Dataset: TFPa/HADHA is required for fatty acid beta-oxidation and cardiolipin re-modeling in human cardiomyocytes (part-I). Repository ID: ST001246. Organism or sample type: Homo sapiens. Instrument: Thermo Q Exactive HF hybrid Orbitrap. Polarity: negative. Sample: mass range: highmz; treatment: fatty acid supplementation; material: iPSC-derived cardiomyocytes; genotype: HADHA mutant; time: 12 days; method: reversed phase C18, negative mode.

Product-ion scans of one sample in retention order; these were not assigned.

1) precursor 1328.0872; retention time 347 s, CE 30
776.5585 33 / 655.5121 9 / 331.2642 100 / 304.2322 35 / 203.7729 9 / 189.9963 8 / 146.1854 8

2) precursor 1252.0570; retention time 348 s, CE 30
1234.0273 6 / 951.0923 6 / 710.6227 8 / 700.5314 67 / 436.2782 6 / 402.3611 6 / 304.2516 25 / 281.2489 100 / 255.2327 85 / 153.0919 5

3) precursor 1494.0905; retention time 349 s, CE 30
1312.3092 15 / 792.5563 77 / 700.5309 26 / 573.7161 15 / 398.6732 17 / 329.2502 74 / 304.2478 87 / 283.2637 69 / 281.2483 100 / 255.2337 59

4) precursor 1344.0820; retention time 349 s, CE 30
792.5533 40 / 710.7112 37 / 362.8869 22 / 358.3562 24 / 329.2483 46 / 304.2337 100 / 283.2640 44 / 120.9139 20 / 74.8820 19

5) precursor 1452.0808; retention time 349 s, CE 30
750.5452 85 / 710.8694 15 / 700.5262 52 / 466.3070 12 / 464.3172 18 / 331.2641 14 / 304.2493 47 / 303.2334 86 / 281.2486 100 / 255.2327 56

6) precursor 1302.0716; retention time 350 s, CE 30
750.5450 60 / 711.8278 8 / 464.3144 22 / 331.2637 11 / 304.2432 39 / 303.2338 100 / 259.2425 7

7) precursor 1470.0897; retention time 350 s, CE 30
768.5543 66 / 710.6895 19 / 700.5262 72 / 305.2483 100 / 304.2377 73 / 283.2653 29 / 281.2496 63 / 255.2329 57 / 234.0330 16 / 91.0015 15

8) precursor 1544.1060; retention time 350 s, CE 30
792.5635 42 / 750.5425 54 / 329.2504 100 / 304.2593 79 / 303.2326 94 / 283.2631 55 / 225.6490 32 / 195.6039 24 / 180.5767 24 / 71.6517 23

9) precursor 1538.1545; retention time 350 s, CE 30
738.8833 22 / 712.2945 27 / 712.1728 25 / 700.5299 40 / 374.6351 22 / 320.2724 21 / 304.2574 87 / 281.2498 100 / 255.2328 25 / 149.5139 21

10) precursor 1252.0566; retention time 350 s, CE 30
700.5300 77 / 436.2845 7 / 304.2463 10 / 281.2837 3 / 281.2488 100 / 255.2330 47 / 157.9116 2 / 72.8884 2

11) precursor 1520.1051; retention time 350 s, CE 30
768.5545 38 / 750.5417 30 / 710.8088 22 / 575.4301 21 / 529.9039 19 / 305.2497 97 / 304.2639 56 / 303.2332 100 / 283.2635 28 / 157.3738 20

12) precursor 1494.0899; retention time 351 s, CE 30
792.5663 40 / 700.5276 36 / 477.6806 22 / 329.2500 84 / 304.2387 85 / 283.2679 32 / 281.2496 100 / 279.0809 21 / 271.7524 21 / 255.2323 37

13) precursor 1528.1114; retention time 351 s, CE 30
1404.9240 20 / 776.5665 30 / 750.5406 24 / 331.2641 39 / 317.8445 18 / 304.2646 46 / 303.2344 100 / 287.0067 19 / 120.5573 17 / 79.1963 16

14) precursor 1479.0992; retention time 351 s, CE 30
777.5626 18 / 710.7745 32 / 700.5331 17 / 440.7719 17 / 344.7862 16 / 304.2650 31 / 304.2280 33 / 303.2342 31 / 281.2480 100 / 277.1266 18

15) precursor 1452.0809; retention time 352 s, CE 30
750.5457 79 / 700.5298 58 / 464.3135 14 / 436.2835 4 / 304.2494 9 / 303.2328 100 / 281.2486 89 / 259.2424 4 / 255.2322 36 / 78.9577 7

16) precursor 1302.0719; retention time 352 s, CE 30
814.3792 3 / 750.5450 55 / 689.1808 4 / 475.0893 3 / 464.3146 17 / 304.2502 17 / 303.2329 100 / 259.2424 6 / 140.0099 3 / 78.9580 4

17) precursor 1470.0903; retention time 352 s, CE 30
894.6067 32 / 768.5520 58 / 700.5247 44 / 333.2818 58 / 305.2507 50 / 304.2649 55 / 304.2277 50 / 283.2625 28 / 281.2498 100 / 255.2331 35

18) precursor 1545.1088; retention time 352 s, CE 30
792.5563 26 / 330.2498 25 / 329.2498 37 / 326.6847 20 / 318.0854 25 / 304.2596 53 / 303.2330 100 / 283.2650 71 / 256.1584 19 / 104.3678 19

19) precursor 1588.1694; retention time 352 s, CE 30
1317.5743 11 / 751.5450 47 / 750.5430 48 / 547.7019 11 / 446.3058 13 / 304.2391 100 / 303.2345 86 / 261.8443 10 / 78.9576 13 / 74.0194 10

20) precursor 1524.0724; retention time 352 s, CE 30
936.6724 11 / 750.5438 23 / 464.3153 12 / 443.0428 13 / 304.2569 41 / 303.2336 100 / 228.8115 11 / 161.1410 11 / 122.7106 11 / 72.1387 11

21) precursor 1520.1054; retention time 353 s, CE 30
768.5562 75 / 750.5400 75 / 464.3077 10 / 333.2800 52 / 305.2486 69 / 304.2552 35 / 303.2335 100 / 283.2646 16 / 255.2335 11 / 237.4105 9

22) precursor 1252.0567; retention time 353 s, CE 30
710.7052 44 / 700.5280 51 / 652.7084 31 / 304.2252 57 / 281.2485 100 / 255.2354 32 / 104.0652 26

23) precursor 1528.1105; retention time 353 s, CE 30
776.5504 51 / 750.5466 49 / 710.7466 10 / 642.3085 10 / 464.3124 11 / 357.2807 30 / 329.2491 28 / 304.2625 10 / 303.2325 100 / 78.9580 11

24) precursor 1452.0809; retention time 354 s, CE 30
835.6452 7 / 750.5438 64 / 700.5273 54 / 455.4738 8 / 304.2620 31 / 303.2328 100 / 281.2489 71 / 255.2335 42 / 201.9625 7 / 162.2108 7

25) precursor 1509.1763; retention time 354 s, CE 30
1449.2317 10 / 750.5441 64 / 710.7704 15 / 619.8936 9 / 337.5583 9 / 304.2436 46 / 303.2338 100 / 223.0588 8 / 181.6694 10 / 139.1867 10

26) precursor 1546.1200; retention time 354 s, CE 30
846.0569 23 / 794.5704 29 / 712.7939 23 / 650.5150 26 / 333.2818 35 / 304.2728 22 / 304.2370 100 / 303.2336 78 / 281.2482 37 / 156.4322 27

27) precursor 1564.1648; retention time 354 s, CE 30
726.5486 44 / 710.8306 17 / 381.9760 12 / 304.2425 59 / 281.2495 100 / 156.4575 10 / 136.4400 11 / 131.7115 10 / 117.2142 10 / 105.0963 11

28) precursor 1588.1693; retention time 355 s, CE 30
751.5458 39 / 750.5510 42 / 464.3117 11 / 304.2365 56 / 303.2331 100 / 241.0352 6 / 129.1998 6 / 107.9378 6 / 73.1024 6 / 71.5110 5

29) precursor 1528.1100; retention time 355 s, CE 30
776.5564 87 / 771.9402 24 / 750.5338 34 / 710.8174 38 / 350.8426 24 / 304.2721 47 / 304.2315 100 / 303.2320 92 / 141.1699 23 / 107.9806 24

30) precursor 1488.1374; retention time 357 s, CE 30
726.5437 33 / 712.6567 7 / 462.3004 6 / 444.2838 4 / 414.6804 4 / 375.7722 4 / 304.2699 8 / 304.2300 12 / 281.2484 100 / 268.7780 4

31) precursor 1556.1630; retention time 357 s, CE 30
794.5768 44 / 712.9980 12 / 333.2800 100 / 304.2451 61 / 281.2487 60 / 128.0427 9 / 118.0145 9 / 102.2379 12 / 94.8785 9 / 70.3814 9

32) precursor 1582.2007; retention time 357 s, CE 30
1359.3171 7 / 1083.8569 8 / 747.5743 13 / 746.5694 25 / 710.7966 11 / 333.2780 7 / 304.2425 34 / 283.2644 28 / 256.2360 7 / 255.2336 100

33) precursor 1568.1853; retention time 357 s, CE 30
1143.2046 10 / 1090.8820 11 / 746.5652 43 / 710.8313 12 / 313.7020 11 / 304.2511 48 / 283.2649 35 / 255.2332 100 / 190.2515 11 / 100.9595 10

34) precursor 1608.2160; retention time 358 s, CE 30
1261.8678 11 / 878.8936 10 / 772.5851 15 / 710.8420 11 / 438.6181 9 / 313.4765 11 / 309.2781 11 / 304.2448 52 / 283.2642 11 / 255.2326 100

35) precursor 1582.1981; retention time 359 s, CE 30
794.5657 10 / 759.6937 5 / 746.5692 53 / 712.6962 8 / 333.2828 6 / 331.2618 34 / 304.2294 15 / 283.2644 50 / 281.2474 6 / 255.2330 100

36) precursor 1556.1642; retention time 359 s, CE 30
950.2692 9 / 946.5598 8 / 794.5681 77 / 705.4579 8 / 427.7957 9 / 333.2797 31 / 331.2639 100 / 304.2310 29 / 283.2649 51 / 281.2495 14

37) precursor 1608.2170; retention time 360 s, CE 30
1548.6649 16 / 1101.9272 17 / 772.5881 34 / 712.9595 30 / 636.7953 19 / 304.2572 97 / 283.2650 33 / 281.2477 27 / 255.2332 100 / 212.2099 17

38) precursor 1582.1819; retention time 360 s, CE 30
794.5725 71 / 794.4128 4 / 331.2647 100 / 331.2192 5 / 304.2375 11 / 287.2750 3 / 283.2638 55 / 255.2338 3 / 196.0376 4 / 140.0104 4

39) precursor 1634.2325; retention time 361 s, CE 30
822.3127 20 / 773.5881 26 / 710.8256 24 / 304.2434 88 / 283.2682 23 / 281.2501 100 / 169.5343 18 / 119.6978 17 / 96.1200 19 / 96.0257 17

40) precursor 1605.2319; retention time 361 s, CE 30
984.4675 11 / 812.5761 11 / 794.5728 47 / 710.8934 13 / 557.2713 11 / 331.2637 100 / 304.2415 57 / 283.2659 61 / 216.7991 10 / 123.6032 12

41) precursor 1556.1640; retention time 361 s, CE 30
1131.9056 14 / 794.5714 67 / 768.5561 31 / 710.8589 17 / 331.2625 95 / 331.2249 14 / 305.2488 72 / 304.2427 57 / 283.2664 100 / 186.1770 14

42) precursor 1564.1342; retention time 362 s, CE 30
1392.2935 26 / 877.4395 23 / 675.8786 21 / 626.7636 24 / 332.2691 21 / 331.2634 36 / 305.2496 84 / 304.2394 100 / 283.2639 90 / 120.2589 20

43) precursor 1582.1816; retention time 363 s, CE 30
795.5752 28 / 794.5720 30 / 332.2678 35 / 331.2644 100 / 304.2527 10 / 284.2678 14 / 283.2643 57 / 196.0377 4 / 140.0110 3 / 78.9575 4

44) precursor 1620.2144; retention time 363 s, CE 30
772.5875 29 / 710.8406 21 / 628.5222 15 / 543.1804 14 / 304.2379 64 / 283.2636 31 / 281.2499 100 / 228.3449 13 / 133.2790 14 / 113.0425 13

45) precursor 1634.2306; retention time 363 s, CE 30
942.4431 8 / 772.5849 62 / 304.2615 34 / 304.2218 14 / 283.2646 42 / 281.2492 100 / 225.8710 7 / 205.5793 9 / 137.0860 7 / 129.5874 8

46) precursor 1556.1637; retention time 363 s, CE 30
768.5566 40 / 305.2493 100 / 304.2463 49 / 283.2644 44 / 199.3317 8 / 102.9896 9 / 80.5866 8 / 72.7158 8

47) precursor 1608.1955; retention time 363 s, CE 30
946.9670 18 / 795.5825 26 / 794.5634 61 / 710.8201 22 / 332.2682 30 / 331.2654 100 / 304.2511 78 / 283.2657 30 / 208.1760 18 / 78.1438 15

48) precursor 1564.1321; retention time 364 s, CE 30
794.5745 32 / 768.5486 22 / 712.6665 26 / 331.2643 63 / 305.2498 66 / 304.2468 100 / 283.2642 64 / 134.7583 15 / 132.1924 18 / 104.2897 17

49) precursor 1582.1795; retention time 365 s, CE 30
1148.9822 3 / 794.5721 65 / 541.9741 4 / 480.3133 3 / 331.2645 100 / 305.2487 4 / 304.2430 16 / 283.2638 57 / 140.0116 3 / 78.9576 4

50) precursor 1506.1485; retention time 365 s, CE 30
1478.5099 5 / 1276.6731 5 / 1188.4377 5 / 718.5411 37 / 710.7778 5 / 401.7575 5 / 304.2558 19 / 269.2494 100 / 255.2320 21 / 82.9912 5

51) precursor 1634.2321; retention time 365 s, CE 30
372.3472 16 / 304.2559 88 / 283.2636 31 / 282.2524 24 / 281.2486 100 / 244.6284 16 / 134.0636 15

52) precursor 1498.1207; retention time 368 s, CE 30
926.0773 10 / 752.5628 49 / 744.5589 21 / 711.7871 12 / 366.2491 9 / 333.2799 95 / 305.2506 14 / 304.2403 48 / 283.2647 15 / 281.2490 100

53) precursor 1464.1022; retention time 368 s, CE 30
744.5650 51 / 718.5390 41 / 710.6975 21 / 304.2291 39 / 281.2492 88 / 269.2487 100 / 234.2234 17 / 104.8910 17

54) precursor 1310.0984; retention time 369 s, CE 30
1088.6538 8 / 744.5596 47 / 712.3295 9 / 712.2029 8 / 668.8311 8 / 304.2315 27 / 283.2635 47 / 281.2482 100 / 270.8290 7 / 268.9399 7

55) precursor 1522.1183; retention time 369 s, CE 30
904.1207 18 / 776.5571 26 / 744.5612 18 / 415.2822 15 / 333.2781 17 / 329.2494 27 / 304.2505 83 / 283.2632 22 / 281.2481 100 / 109.5286 15

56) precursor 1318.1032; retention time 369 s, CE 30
752.5619 54 / 436.2821 7 / 333.2786 100 / 318.1133 7 / 304.2648 13 / 112.0715 7

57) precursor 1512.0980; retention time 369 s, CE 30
1112.0392 9 / 986.8323 7 / 884.5684 9 / 744.5543 16 / 326.7900 7 / 304.2346 31 / 283.2646 37 / 281.2486 100 / 190.2139 7 / 176.4101 8

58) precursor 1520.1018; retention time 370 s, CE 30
1050.8250 13 / 710.6874 15 / 709.9205 11 / 672.7368 11 / 333.2791 100 / 304.2466 55 / 283.2648 16 / 281.2490 60 / 244.5189 11 / 190.0496 11

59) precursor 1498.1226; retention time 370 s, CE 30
752.5602 31 / 744.5561 25 / 436.2814 12 / 333.2802 100 / 304.2433 13 / 283.2646 31 / 281.2485 93 / 196.0378 3 / 140.0104 5 / 78.9577 8

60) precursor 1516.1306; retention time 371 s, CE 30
1477.5378 10 / 770.5730 11 / 744.5586 18 / 309.2809 18 / 304.2636 9 / 304.2298 30 / 283.2650 13 / 281.2484 100 / 141.9584 9 / 141.4676 10
